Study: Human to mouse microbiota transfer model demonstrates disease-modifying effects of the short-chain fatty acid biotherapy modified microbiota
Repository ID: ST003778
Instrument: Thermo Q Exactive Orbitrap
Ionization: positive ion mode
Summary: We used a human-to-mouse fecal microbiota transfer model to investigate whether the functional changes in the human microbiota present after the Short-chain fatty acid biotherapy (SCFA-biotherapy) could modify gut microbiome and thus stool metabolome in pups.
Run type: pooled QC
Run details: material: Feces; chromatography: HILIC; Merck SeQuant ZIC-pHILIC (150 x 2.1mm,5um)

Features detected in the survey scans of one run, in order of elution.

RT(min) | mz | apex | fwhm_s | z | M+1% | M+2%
7.51 | 242.103 | 2.8e5 | 9 | - | - | -
7.51 | 620.576 | 2.3e5 | 7 | - | - | -
7.51 | 658.418 | 1.9e5 | 6 | - | - | -
7.51 | 183.102 | 1.7e5 | 8 | - | - | -
7.53 | 122.072 | 4.1e5 | 14 | - | - | -
7.53 | 90.409 | 3.5e5 | 102 | - | - | -
7.53 | 149.118 | 3.0e5 | 18 | - | - | -
7.53 | 124.087 | 2.2e5 | 8 | - | - | -
7.53 | 90.745 | 1.6e5 | 11 | - | - | -
7.54 | 400.245 | 1.3e6 | 53 | - | - | -
7.54 | 114.092 | 6.2e5 | 27 | - | - | -
7.54 | 88.076 | 5.2e5 | 20 | - | - | -
7.54 | 145.986 | 4.5e5 | 8 | - | - | -
7.54 | 645.611 | 4.3e5 | 6 | - | - | -
7.54 | 843.731 | 3.1e5 | 52 | - | - | -
7.56 | 701.560 | 1.4e6 | 24 | - | - | -
7.56 | 163.076 | 7.0e5 | 66 | - | - | -
7.56 | 801.685 | 5.4e5 | 74 | - | - | -
7.56 | 636.506 | 4.9e5 | 6 | - | - | -
7.56 | 288.145 | 2.9e5 | 10 | - | - | -
7.56 | 300.202 | 2.9e5 | 17 | - | - | -
7.56 | 87.400 | 2.6e5 | 6 | - | - | -
7.56 | 384.222 | 2.3e5 | 25 | - | - | -
7.56 | 105.954 | 2.1e5 | 10 | - | - | -
7.56 | 90.521 | 1.8e5 | 9 | - | - | -
7.57 | 732.612 | 8.2e5 | 38 | - | - | -
7.57 | 717.591 | 5.5e5 | 36 | - | - | -
7.57 | 428.374 | 5.5e5 | 11 | - | - | -
7.57 | 620.302 | 5.4e5 | 3 | - | - | -
7.57 | 646.744 | 5.0e5 | 6 | - | - | -
7.57 | 663.020 | 4.9e5 | 6 | - | - | -
7.57 | 101.071 | 4.5e5 | 11 | - | - | -
7.57 | 277.732 | 3.6e5 | 6 | - | - | -
7.57 | 704.527 | 3.5e5 | 26 | - | - | -
7.57 | 429.376 | 2.7e5 | 7 | - | - | -
7.57 | 388.197 | 2.4e5 | 8 | - | - | -
7.57 | 244.119 | 2.2e5 | 4 | - | - | -
7.59 | 233.916 | 1.5e6 | 10 | - | - | -
7.59 | 313.176 | 8.4e5 | 21 | - | - | -
7.59 | 180.103 | 4.3e5 | 3 | - | - | -
7.59 | 220.170 | 3.5e5 | 13 | - | - | -
7.60 | 235.914 | 1.4e6 | 11 | - | - | -
7.60 | 261.121 | 1.3e6 | 8 | - | - | -
7.62 | 340.338 | 1.2e6 | 5 | - | - | -
7.62 | 209.166 | 8.6e5 | 9 | - | - | -
7.62 | 616.574 | 6.7e5 | 7 | - | - | -
7.62 | 272.259 | 5.9e5 | 5 | - | - | -
7.62 | 129.103 | 5.3e5 | 5 | - | - | -
7.63 | 340.204 | 1.4e6 | 8 | - | - | -
7.63 | 546.355 | 1.1e6 | 7 | - | - | -
7.63 | 171.150 | 7.4e5 | 8 | - | - | -
7.63 | 249.158 | 5.6e5 | 6 | - | - | -
7.65 | 502.293 | 1.4e6 | 5 | 1 | 50 | -
7.65 | 544.339 | 1.4e6 | 6 | - | - | -
7.65 | 113.335 | 1.4e6 | 7 | - | - | -
7.65 | 168.124 | 1.3e6 | 8 | - | - | -
7.65 | 216.160 | 1.2e6 | 5 | - | - | -
7.65 | 100.112 | 1.1e6 | 7 | - | - | -
7.65 | 246.135 | 1.1e6 | 7 | - | - | -
7.65 | 174.056 | 1.1e6 | 5 | - | - | -
7.65 | 226.181 | 9.8e5 | 6 | - | - | -
7.65 | 494.361 | 9.8e5 | 6 | - | - | -
7.65 | 97.684 | 9.4e5 | 7 | - | - | -
7.65 | 155.118 | 7.7e5 | 8 | - | - | -
7.65 | 172.097 | 7.6e5 | 5 | - | - | -
7.65 | 142.087 | 7.2e5 | 12 | - | - | -
7.65 | 461.858 | 6.4e5 | 5 | - | - | -
7.65 | 130.967 | 6.0e5 | 29 | - | - | -
7.67 | 655.277 | 1.5e6 | 5 | - | - | -
7.67 | 510.357 | 1.0e6 | 5 | - | - | -
7.67 | 478.293 | 8.8e5 | 5 | - | - | -
7.67 | 199.108 | 8.7e5 | 5 | - | - | -
7.67 | 86.097 | 8.5e5 | 4 | - | - | -
7.67 | 343.295 | 8.2e5 | 8 | - | - | -
7.67 | 371.265 | 8.2e5 | 5 | - | - | -
7.67 | 452.359 | 7.3e5 | 11 | - | - | -
7.67 | 187.145 | 6.9e5 | 7 | - | - | -
7.67 | 183.102 | 6.0e5 | 7 | - | - | -
7.67 | 100.109 | 5.6e5 | 6 | - | - | -
7.67 | 85.189 | 5.1e5 | 6 | - | - | -
7.67 | 92.042 | 4.6e5 | 8 | - | - | -
7.68 | 643.331 | 1.5e6 | 3 | - | - | -
7.68 | 242.103 | 1.5e6 | 4 | - | - | -
7.68 | 392.230 | 1.5e6 | 3 | - | - | -
7.68 | 136.062 | 1.5e6 | 5 | - | - | -
7.68 | 232.119 | 1.5e6 | 5 | - | - | -
7.68 | 202.181 | 1.4e6 | 5 | - | - | -
7.68 | 472.242 | 1.4e6 | 3 | - | - | -
7.68 | 160.097 | 1.3e6 | 5 | - | - | -
7.68 | 394.190 | 1.3e6 | 5 | - | - | -
7.68 | 541.328 | 1.3e6 | 5 | - | - | -
7.68 | 431.215 | 1.2e6 | 4 | - | - | -
7.68 | 253.119 | 1.2e6 | 5 | - | - | -
7.68 | 632.403 | 1.2e6 | 5 | - | - | -
7.68 | 124.053 | 1.2e6 | 3 | - | - | -
7.68 | 214.254 | 1.1e6 | 6 | - | - | -
7.68 | 116.071 | 1.1e6 | 5 | - | - | -
7.68 | 237.124 | 1.1e6 | 6 | - | - | -
7.68 | 348.258 | 1.1e6 | 7 | - | - | -
7.68 | 200.093 | 1.1e6 | 5 | - | - | -
7.68 | 148.043 | 1.1e6 | 4 | - | - | -
7.68 | 667.340 | 8.6e5 | 6 | - | - | -
7.68 | 441.196 | 8.6e5 | 5 | - | - | -
7.68 | 598.418 | 7.9e5 | 5 | - | - | -
7.68 | 246.171 | 7.1e5 | 5 | - | - | -
7.68 | 173.081 | 6.8e5 | 6 | - | - | -
7.68 | 100.076 | 6.4e5 | 7 | - | - | -
7.68 | 102.055 | 5.8e5 | 6 | - | - | -
7.68 | 182.082 | 5.4e5 | 5 | - | - | -
7.68 | 143.082 | 4.2e5 | 6 | - | - | -
7.70 | 300.206 | 1.4e6 | 6 | - | - | -
7.70 | 334.175 | 1.2e6 | 4 | 2 | 58 | -
7.70 | 263.097 | 9.4e5 | 4 | - | - | -
7.70 | 377.045 | 8.8e5 | 7 | - | - | -
7.70 | 304.301 | 7.8e5 | 40 | - | - | -
7.71 | 299.082 | 1.5e6 | 6 | - | - | -
7.71 | 163.043 | 1.2e6 | 6 | - | - | -
7.71 | 481.686 | 5.5e5 | 3 | - | - | -
7.71 | 321.063 | 5.3e5 | 6 | - | - | -
7.73 | 783.572 | 8.7e5 | 40 | - | - | -
7.73 | 373.234 | 7.2e5 | 25 | - | - | -
7.73 | 780.550 | 5.0e5 | 22 | - | - | -
7.73 | 812.614 | 3.7e5 | 17 | - | - | -
7.74 | 808.585 | 7.1e5 | 44 | - | - | -
7.74 | 811.600 | 5.5e5 | 8 | - | - | -
7.74 | 193.096 | 5.0e5 | 41 | - | - | -
7.74 | 835.669 | 3.8e5 | 30 | - | - | -
7.76 | 612.557 | 3.7e5 | 29 | 1 | 42 | -
7.76 | 638.573 | 3.4e5 | 44 | - | - | -
7.76 | 748.583 | 2.6e5 | 24 | - | - | -
7.76 | 88.076 | 2.3e5 | 7 | - | - | -
7.76 | 219.175 | 1.9e5 | 16 | - | - | -
7.76 | 752.560 | 1.7e5 | 28 | - | - | -
7.76 | 729.592 | 1.6e5 | 6 | - | - | -
7.77 | 756.553 | 5.4e5 | 43 | 1 | 51 | -
7.77 | 279.133 | 3.6e5 | 16 | - | - | -
7.77 | 775.605 | 3.0e5 | 34 | - | - | -
7.77 | 169.059 | 3.0e5 | 13 | - | - | -
7.77 | 87.624 | 2.2e5 | 11 | - | - | -
7.77 | 713.364 | 1.6e5 | 10 | - | - | -
7.79 | 166.050 | 4.5e5 | 11 | - | - | -
7.79 | 837.683 | 3.7e5 | 13 | - | - | -
7.79 | 149.083 | 3.3e5 | 11 | - | - | -
7.79 | 155.082 | 2.9e5 | 125 | - | - | -
7.79 | 836.676 | 2.0e5 | 10 | - | - | -
7.79 | 391.151 | 1.7e5 | 11 | - | - | -
7.79 | 281.106 | 1.5e5 | 8 | - | - | -
7.80 | 250.007 | 3.6e5 | 13 | - | - | -
7.80 | 144.139 | 2.3e5 | 34 | - | - | -
7.80 | 742.538 | 2.1e5 | 55 | - | - | -
7.80 | 741.526 | 1.9e5 | 36 | - | - | -
7.82 | 781.556 | 2.0e5 | 35 | - | - | -
7.83 | 374.238 | 1.7e5 | 23 | - | - | -
7.83 | 233.114 | 1.6e5 | 20 | - | - | -
7.85 | 617.512 | 2.3e5 | 21 | - | - | -
7.85 | 645.544 | 2.1e5 | 13 | - | - | -
7.85 | 114.066 | 1.4e5 | 81 | - | - | -
7.87 | 636.504 | 3.1e5 | 8 | - | - | -
7.87 | 636.310 | 2.2e5 | 5 | - | - | -
7.87 | 654.217 | 1.9e5 | 6 | - | - | -
7.88 | 623.298 | 2.3e5 | 9 | - | - | -
7.88 | 601.321 | 1.8e5 | 16 | - | - | -
7.88 | 649.712 | 1.8e5 | 11 | - | - | -
7.88 | 252.049 | 1.4e5 | 17 | - | - | -
7.90 | 271.075 | 4.1e5 | 14 | - | - | -
7.90 | 121.040 | 2.3e5 | 13 | - | - | -
7.90 | 506.263 | 1.8e5 | 14 | - | - | -
7.90 | 645.408 | 1.7e5 | 7 | - | - | -
7.91 | 150.113 | 6.3e5 | 60 | - | - | -
7.91 | 382.180 | 3.1e5 | 16 | - | - | -
7.91 | 471.294 | 1.6e5 | 16 | - | - | -
7.91 | 119.090 | 1.6e5 | 24 | - | - | -
7.93 | 455.161 | 2.1e5 | 15 | - | - | -
7.93 | 180.103 | 1.4e5 | 85 | - | - | -
7.94 | 379.238 | 1.7e5 | 45 | - | - | -
7.94 | 841.715 | 1.6e5 | 38 | - | - | -
7.94 | 721.556 | 1.6e5 | 20 | - | - | -
7.96 | 87.624 | 1.7e5 | 7 | - | - | -
7.98 | 209.069 | 2.0e5 | 43 | - | - | -
7.99 | 190.128 | 4.1e5 | 31 | - | - | -
7.99 | 393.167 | 2.1e5 | 18 | - | - | -
7.99 | 770.567 | 1.4e5 | 13 | - | - | -
7.99 | 212.034 | 1.4e5 | 6 | - | - | -
8.02 | 103.956 | 3.1e5 | 134 | - | - | -
8.02 | 400.197 | 3.1e5 | 17 | - | - | -
8.02 | 212.129 | 2.6e5 | 5 | - | - | -
8.02 | 349.265 | 2.5e5 | 26 | - | - | -
8.02 | 212.057 | 2.1e5 | 9 | - | - | -
8.02 | 87.624 | 1.7e5 | 7 | - | - | -
8.02 | 340.180 | 1.5e5 | 6 | - | - | -
8.04 | 153.066 | 8.2e5 | 9 | - | - | -
8.04 | 354.104 | 2.6e5 | 25 | - | - | -
8.04 | 290.172 | 1.8e5 | 24 | - | - | -
8.04 | 120.081 | 1.5e5 | 15 | - | - | -
8.05 | 88.076 | 2.6e5 | 74 | - | - | -
8.05 | 232.170 | 1.8e5 | 34 | - | - | -
8.05 | 137.046 | 1.6e5 | 13 | - | - | -
8.05 | 188.092 | 1.6e5 | 33 | - | - | -
8.05 | 485.248 | 1.5e5 | 17 | - | - | -
8.07 | 291.143 | 2.8e5 | 16 | - | - | -
8.09 | 332.122 | 1.1e6 | 26 | - | - | -
8.09 | 270.165 | 5.3e5 | 31 | - | - | -
8.10 | 134.060 | 2.1e5 | 14 | - | - | -
8.10 | 239.106 | 1.9e5 | 43 | - | - | -
8.10 | 481.685 | 1.9e5 | 17 | - | - | -
8.10 | 628.400 | 1.6e5 | 9 | - | - | -
8.10 | 453.410 | 1.4e5 | 7 | - | - | -
8.12 | 152.071 | 9.2e5 | 15 | - | - | -
8.12 | 636.311 | 2.3e5 | 8 | - | - | -
8.12 | 212.123 | 1.5e5 | 7 | - | - | -
8.13 | 484.747 | 2.4e5 | 20 | - | - | -
8.13 | 333.126 | 1.7e5 | 22 | - | - | -
8.13 | 208.119 | 1.6e5 | 20 | - | - | -
8.15 | 440.251 | 1.4e6 | 24 | 1 | 30 | -
8.15 | 343.307 | 1.5e5 | 20 | - | - | -
8.15 | 262.646 | 1.5e5 | 9 | - | - | -
8.17 | 637.387 | 1.2e6 | 21 | 1 | 35 | -
8.17 | 150.055 | 4.4e5 | 13 | - | - | -
8.17 | 636.403 | 2.7e5 | 16 | - | - | -
8.17 | 241.117 | 2.4e5 | 31 | - | - | -
8.17 | 207.114 | 2.2e5 | 26 | - | - | -
8.17 | 326.208 | 1.9e5 | 38 | - | - | -
8.17 | 575.249 | 1.8e5 | 12 | - | - | -
8.18 | 531.257 | 7.0e5 | 17 | 1 | 50 | -
8.18 | 377.146 | 5.7e5 | 18 | - | - | -
8.18 | 281.190 | 1.8e5 | 11 | - | - | -
8.18 | 169.098 | 1.5e5 | 89 | - | - | -
8.20 | 168.066 | 1.0e6 | 14 | - | - | -
8.20 | 632.309 | 1.6e5 | 4 | - | - | -
8.20 | 653.361 | 1.5e5 | 16 | - | - | -
8.20 | 316.151 | 1.4e5 | 32 | - | - | -
8.21 | 399.128 | 2.7e5 | 13 | - | - | -
8.21 | 639.390 | 1.6e5 | 15 | - | - | -
8.21 | 717.528 | 1.4e5 | 41 | - | - | -
8.23 | 244.082 | 5.8e5 | 21 | - | - | -
8.23 | 87.624 | 1.7e5 | 9 | - | - | -
8.23 | 347.172 | 1.5e5 | 13 | - | - | -
8.24 | 194.068 | 4.0e5 | 15 | - | - | -
8.24 | 254.103 | 3.3e5 | 15 | - | - | -
8.24 | 391.220 | 1.7e5 | 21 | - | - | -
8.24 | 378.150 | 1.4e5 | 12 | - | - | -
8.26 | 232.155 | 2.2e5 | 11 | - | - | -
8.26 | 461.255 | 2.1e5 | 22 | - | - | -
8.26 | 636.502 | 1.7e5 | 10 | - | - | -
8.26 | 498.230 | 1.7e5 | 18 | - | - | -
8.28 | 245.060 | 4.7e5 | 31 | - | - | -
8.28 | 95.061 | 2.5e5 | 108 | - | - | -
8.28 | 118.061 | 2.4e5 | 17 | - | - | -
8.28 | 430.223 | 1.6e5 | 27 | - | - | -
8.29 | 212.112 | 2.6e5 | 35 | - | - | -
8.29 | 249.117 | 1.8e5 | 18 | - | - | -
8.29 | 763.373 | 1.7e5 | 17 | - | - | -
8.29 | 87.624 | 1.6e5 | 10 | - | - | -
8.29 | 145.098 | 1.4e5 | 104 | - | - | -
8.31 | 213.179 | 1.5e5 | 69 | - | - | -
8.32 | 497.226 | 5.1e5 | 18 | - | - | -
8.32 | 266.064 | 2.0e5 | 19 | - | - | -
8.32 | 413.792 | 1.6e5 | 22 | - | - | -
8.32 | 843.730 | 1.4e5 | 8 | - | - | -
8.32 | 226.072 | 1.4e5 | 24 | - | - | -
8.34 | 407.193 | 1.8e5 | 16 | - | - | -
8.34 | 189.075 | 1.6e5 | 13 | - | - | -
8.37 | 369.353 | 2.0e5 | 48 | - | - | -
8.37 | 342.266 | 1.4e5 | 10 | - | - | -
8.39 | 263.139 | 3.1e5 | 20 | - | - | -
8.40 | 188.071 | 1.2e6 | 15 | - | - | -
8.40 | 403.198 | 1.1e6 | 25 | - | - | -
8.40 | 357.178 | 3.6e5 | 20 | - | - | -
8.40 | 212.129 | 3.1e5 | 44 | - | - | -
8.40 | 340.329 | 1.7e5 | 8 | - | - | -
8.42 | 340.217 | 2.8e5 | 86 | - | - | -
8.42 | 162.040 | 2.5e5 | 15 | - | - | -
8.42 | 118.065 | 1.6e5 | 30 | - | - | -
8.42 | 334.162 | 1.5e5 | 17 | - | - | -
8.42 | 164.092 | 1.5e5 | 21 | - | - | -
8.43 | 836.611 | 1.9e5 | 18 | - | - | -
8.45 | 220.138 | 3.3e5 | 36 | - | - | -
8.45 | 212.061 | 2.7e5 | 7 | - | - | -
8.48 | 426.236 | 3.7e5 | 12 | 1 | 27 | -
8.48 | 404.203 | 3.0e5 | 26 | - | - | -
8.48 | 340.304 | 2.4e5 | 8 | - | - | -
8.48 | 433.249 | 2.1e5 | 16 | - | - | -
8.48 | 314.281 | 1.5e5 | 56 | - | - | -
8.48 | 608.388 | 1.5e5 | 12 | - | - | -
8.50 | 405.200 | 3.0e5 | 61 | - | - | -
8.50 | 340.226 | 2.3e5 | 6 | - | - | -
8.50 | 316.188 | 1.8e5 | 38 | - | - | -
8.51 | 471.294 | 2.2e5 | 13 | - | - | -
8.51 | 212.068 | 1.6e5 | 46 | - | - | -
8.53 | 400.701 | 2.0e5 | 20 | 2 | 62 | -
8.54 | 148.043 | 9.8e5 | 15 | - | - | -
8.54 | 262.119 | 3.2e5 | 21 | - | - | -
8.54 | 191.049 | 3.1e5 | 16 | - | - | -
8.54 | 212.056 | 2.4e5 | 18 | - | - | -
8.54 | 176.038 | 1.5e5 | 16 | - | - | -
8.56 | 134.082 | 4.8e5 | 15 | - | - | -
8.56 | 305.125 | 4.2e5 | 27 | - | - | -
8.58 | 342.266 | 1.7e5 | 39 | - | - | -
8.58 | 180.066 | 1.4e5 | 9 | - | - | -
8.61 | 258.280 | 2.4e5 | 59 | - | - | -
8.64 | 247.112 | 3.2e5 | 21 | - | - | -
8.64 | 212.112 | 1.8e5 | 7 | - | - | -
8.64 | 377.204 | 1.8e5 | 42 | - | - | -
8.65 | 232.119 | 3.4e5 | 21 | - | - | -
8.67 | 387.188 | 1.2e6 | 33 | - | - | -
8.67 | 112.087 | 5.6e5 | 136 | - | - | -
8.67 | 263.148 | 4.3e5 | 15 | - | - | -
8.67 | 524.284 | 2.6e5 | 15 | - | - | -
8.67 | 792.565 | 1.4e5 | 10 | - | - | -
8.67 | 288.094 | 1.4e5 | 14 | - | - | -
8.69 | 268.105 | 1.3e6 | 16 | - | - | -
8.69 | 212.123 | 1.7e5 | 14 | - | - | -
8.70 | 220.119 | 1.1e6 | 31 | - | - | -
8.70 | 212.034 | 1.7e5 | 45 | - | - | -
8.70 | 144.175 | 1.4e5 | 44 | - | - | -
8.72 | 636.405 | 2.0e5 | 10 | - | - | -
8.73 | 262.646 | 1.1e6 | 19 | 1 | 8 | -
8.73 | 388.191 | 2.5e5 | 35 | - | - | -
8.73 | 269.108 | 1.6e5 | 13 | - | - | -
8.75 | 234.134 | 1.7e5 | 79 | - | - | -
8.77 | 304.156 | 2.3e5 | 31 | - | - | -
8.77 | 273.052 | 1.7e5 | 14 | - | - | -
8.77 | 208.119 | 1.6e5 | 23 | - | - | -
8.77 | 179.118 | 1.5e5 | 15 | - | - | -
8.78 | 186.076 | 1.8e5 | 100 | - | - | -
8.80 | 251.070 | 1.1e6 | 21 | 1 | 11 | -
8.80 | 328.140 | 5.5e5 | 22 | - | - | -
8.81 | 239.115 | 5.5e5 | 24 | - | - | -
8.81 | 356.280 | 3.5e5 | 134 | - | - | -
8.81 | 222.150 | 2.8e5 | 22 | - | - | -
8.81 | 207.160 | 2.8e5 | 77 | - | - | -
8.81 | 212.058 | 2.7e5 | 9 | - | - | -
8.83 | 470.743 | 2.5e5 | 17 | - | - | -
8.83 | 636.404 | 2.0e5 | 13 | - | - | -
8.83 | 736.577 | 1.5e5 | 13 | - | - | -
8.84 | 260.072 | 9.5e5 | 13 | - | - | -
8.84 | 433.204 | 5.0e5 | 12 | - | - | -
8.86 | 266.080 | 5.2e5 | 12 | - | - | -
8.86 | 443.226 | 4.5e5 | 9 | - | - | -
8.86 | 140.038 | 3.6e5 | 13 | - | - | -
8.86 | 272.161 | 3.0e5 | 18 | - | - | -
8.86 | 465.207 | 2.9e5 | 11 | 1 | 33 | -
8.86 | 523.258 | 1.7e5 | 13 | - | - | -
8.86 | 346.198 | 1.7e5 | 9 | - | - | -
8.86 | 471.161 | 1.4e5 | 9 | - | - | -
8.88 | 455.186 | 8.0e5 | 15 | 1 | 22 | -
8.88 | 306.073 | 3.1e5 | 12 | - | - | -
8.88 | 325.180 | 2.1e5 | 15 | - | - | -
8.89 | 222.080 | 2.2e5 | 6 | - | - | -
8.89 | 372.045 | 1.7e5 | 13 | - | - | -
8.89 | 325.716 | 1.7e5 | 17 | - | - | -
8.89 | 225.115 | 1.5e5 | 15 | - | - | -
8.91 | 269.125 | 2.9e5 | 16 | - | - | -
8.91 | 212.062 | 2.8e5 | 10 | - | - | -
8.91 | 266.151 | 2.8e5 | 14 | - | - | -
8.91 | 158.154 | 2.7e5 | 57 | - | - | -
8.91 | 222.148 | 2.0e5 | 10 | - | - | -
8.91 | 340.191 | 2.0e5 | 8 | - | - | -
8.92 | 702.497 | 1.4e5 | 76 | - | - | -
8.94 | 431.214 | 1.9e5 | 18 | - | - | -
8.94 | 212.135 | 1.8e5 | 9 | - | - | -
8.94 | 112.051 | 1.5e5 | 16 | - | - | -
8.94 | 131.118 | 1.4e5 | 108 | - | - | -
8.96 | 501.268 | 5.1e5 | 14 | - | - | -
8.96 | 299.136 | 3.9e5 | 19 | - | - | -
8.96 | 470.241 | 3.6e5 | 23 | - | - | -
8.97 | 258.109 | 3.2e5 | 13 | - | - | -
8.99 | 128.071 | 7.8e5 | 70 | - | - | -
8.99 | 151.062 | 2.9e5 | 14 | - | - | -
8.99 | 212.112 | 2.5e5 | 5 | - | - | -
8.99 | 632.402 | 2.1e5 | 9 | - | - | -
8.99 | 362.143 | 1.7e5 | 10 | - | - | -
9.02 | 458.226 | 2.1e5 | 10 | - | - | -
9.02 | 718.319 | 1.7e5 | 19 | - | - | -
9.02 | 340.316 | 1.5e5 | 47 | - | - | -
9.03 | 765.378 | 2.7e5 | 13 | 1 | 55 | -
9.03 | 364.709 | 2.3e5 | 25 | - | - | -
9.05 | 361.140 | 5.9e5 | 18 | - | - | -
9.07 | 132.066 | 1.4e6 | 29 | - | - | -
9.08 | 90.055 | 3.9e5 | 27 | - | - | -
9.08 | 340.227 | 2.3e5 | 10 | - | - | -
9.08 | 212.937 | 1.7e5 | 38 | - | - | -
9.08 | 86.060 | 1.5e5 | 57 | - | - | -
9.11 | 114.055 | 3.0e5 | 28 | - | - | -
9.11 | 727.843 | 1.7e5 | 16 | - | - | -
9.11 | 195.102 | 1.7e5 | 57 | - | - | -
9.11 | 413.792 | 1.6e5 | 46 | - | - | -
9.11 | 453.410 | 1.5e5 | 21 | - | - | -
9.11 | 110.072 | 1.5e5 | 9 | - | - | -
9.13 | 294.219 | 1.7e5 | 34 | - | - | -
9.14 | 333.156 | 2.3e5 | 10 | - | - | -
9.16 | 168.947 | 1.1e6 | 109 | - | - | -
9.16 | 184.921 | 1.8e5 | 92 | - | - | -
9.16 | 462.851 | 1.7e5 | 19 | - | - | -
9.18 | 365.210 | 3.1e5 | 23 | - | - | -
9.18 | 250.892 | 1.9e5 | 73 | - | - | -
9.19 | 212.112 | 2.4e5 | 10 | - | - | -
9.19 | 548.867 | 1.5e5 | 36 | - | - | -
9.21 | 780.553 | 1.4e5 | 12 | - | - | -
9.22 | 234.918 | 1.2e6 | 103 | - | - | -
